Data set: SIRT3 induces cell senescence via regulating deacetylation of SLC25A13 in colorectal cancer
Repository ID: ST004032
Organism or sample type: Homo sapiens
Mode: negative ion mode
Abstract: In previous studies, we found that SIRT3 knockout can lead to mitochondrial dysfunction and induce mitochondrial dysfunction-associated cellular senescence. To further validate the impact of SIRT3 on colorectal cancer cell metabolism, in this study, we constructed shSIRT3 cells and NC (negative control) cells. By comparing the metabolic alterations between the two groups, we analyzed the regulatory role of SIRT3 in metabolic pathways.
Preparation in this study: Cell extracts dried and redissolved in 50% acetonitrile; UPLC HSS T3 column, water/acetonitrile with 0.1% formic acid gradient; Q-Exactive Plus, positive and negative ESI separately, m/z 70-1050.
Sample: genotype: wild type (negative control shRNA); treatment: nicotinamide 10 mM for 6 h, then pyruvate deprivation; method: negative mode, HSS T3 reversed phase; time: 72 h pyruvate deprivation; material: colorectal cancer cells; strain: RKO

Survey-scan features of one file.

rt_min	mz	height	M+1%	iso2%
13.85	273.8259	4.4e5	-	-
13.85	378.7768	3.7e5	-	-
13.85	275.8229	3.6e5	-	-
13.85	162.9119	2.9e5	-	-
13.85	329.8370	2.6e5	-	-
13.85	208.8234	1.8e5	-	-
13.86	85.0025	1.7e6	-	-
13.86	251.8446	6.6e5	-	-
13.86	278.8398	5.7e5	-	-
13.86	286.8954	2.9e5	-	-
13.86	268.8112	2.6e5	-	-
13.86	278.8635	2.4e5	-	-
13.86	294.8293	1.6e5	-	-
13.88	220.8127	1.6e5	-	-
13.90	110.0340	2.2e5	-	-
13.90	112.0497	2.2e5	-	-
13.90	340.8525	1.6e5	-	-
13.91	134.0453	1.7e6	-	-
13.91	631.9358	1.2e6	37	-
13.93	207.9171	1.5e6	-	-
13.93	297.8258	3.8e5	-	-
13.93	323.0271	2.7e5	-	-
13.93	134.0341	2.7e5	-	-
13.93	206.9711	2.5e5	-	-
13.93	93.0075	2.2e5	-	-
13.93	92.0235	2.1e5	-	-
13.93	127.0494	1.9e5	-	-
13.93	91.0283	1.6e5	-	-
13.93	166.0604	1.6e5	-	-
13.95	109.0388	1.2e6	7	-
13.95	146.9641	3.8e5	-	-
13.95	148.0498	2.6e5	-	-
13.95	164.0447	2.6e5	-	-
13.95	177.8430	2.6e5	-	-
13.95	213.8717	1.6e5	-	-
13.95	130.0393	1.6e5	-	-
13.95	130.0854	1.5e5	-	-
13.95	163.0604	1.5e5	-	-
13.96	197.8882	4.2e5	-	-
13.96	188.9475	1.6e5	-	-
13.98	216.8752	4.0e5	-	-
13.98	305.8593	2.9e5	-	-
13.98	123.0180	2.9e5	-	-
13.98	189.8563	2.8e5	-	-
13.98	132.8659	2.2e5	-	-
14.00	224.9075	6.9e5	-	-
14.00	186.8959	2.0e5	-	-
14.00	375.8417	1.6e5	-	-
14.01	214.8784	1.4e6	-	-
14.01	96.9582	9.6e5	-	-
14.01	324.8447	5.5e5	-	-
14.01	107.0232	4.5e5	-	-
14.01	82.0280	3.2e5	-	-
14.01	140.0447	2.7e5	-	-
14.01	121.0388	1.7e5	-	-
14.01	143.0444	1.5e5	-	-
14.03	125.0337	5.5e5	-	-
14.03	136.0497	5.2e5	-	-
14.03	187.8593	4.4e5	-	-
14.03	86.0229	3.5e5	-	-
14.03	122.0340	3.4e5	-	-
14.03	108.0184	2.6e5	-	-
14.03	98.9472	2.3e5	-	-
14.03	498.7819	2.1e5	-	-
14.04	138.0289	1.8e5	-	-
14.08	314.8161	1.5e5	-	-
14.09	180.0397	1.7e5	-	-
14.13	141.0287	5.8e5	-	-
14.13	113.0337	4.8e5	-	-
14.13	96.0072	4.0e5	-	-
14.13	155.0444	2.2e5	-	-
14.13	152.0447	2.2e5	-	-
14.14	84.0072	8.0e5	-	-
14.14	129.0286	2.6e5	-	-
14.14	139.0130	1.9e5	-	-
14.14	169.0236	1.7e5	-	-
14.19	101.0225	1.8e6	-	-
14.19	127.0130	1.4e6	-	-
14.23	130.0127	2.2e5	-	-
14.24	101.0225	2.0e6	-	-
14.24	100.0021	1.2e6	-	-
14.24	103.0017	2.4e5	-	-
14.26	96.9677	1.7e6	-	-
14.26	118.0126	1.9e5	-	-
14.33	121.0276	1.6e6	-	-
14.33	103.9183	1.5e6	-	-
14.34	119.0330	3.9e5	-	-
14.46	134.0453	1.8e6	-	-
14.49	127.0130	1.5e6	-	-
14.49	122.0228	1.2e6	-	-
14.49	129.0174	8.4e5	-	-
14.66	101.0225	1.9e6	-	-
14.81	101.0225	1.8e6	-	-
14.86	129.0174	8.7e5	-	-
14.89	96.9582	6.2e5	-	-
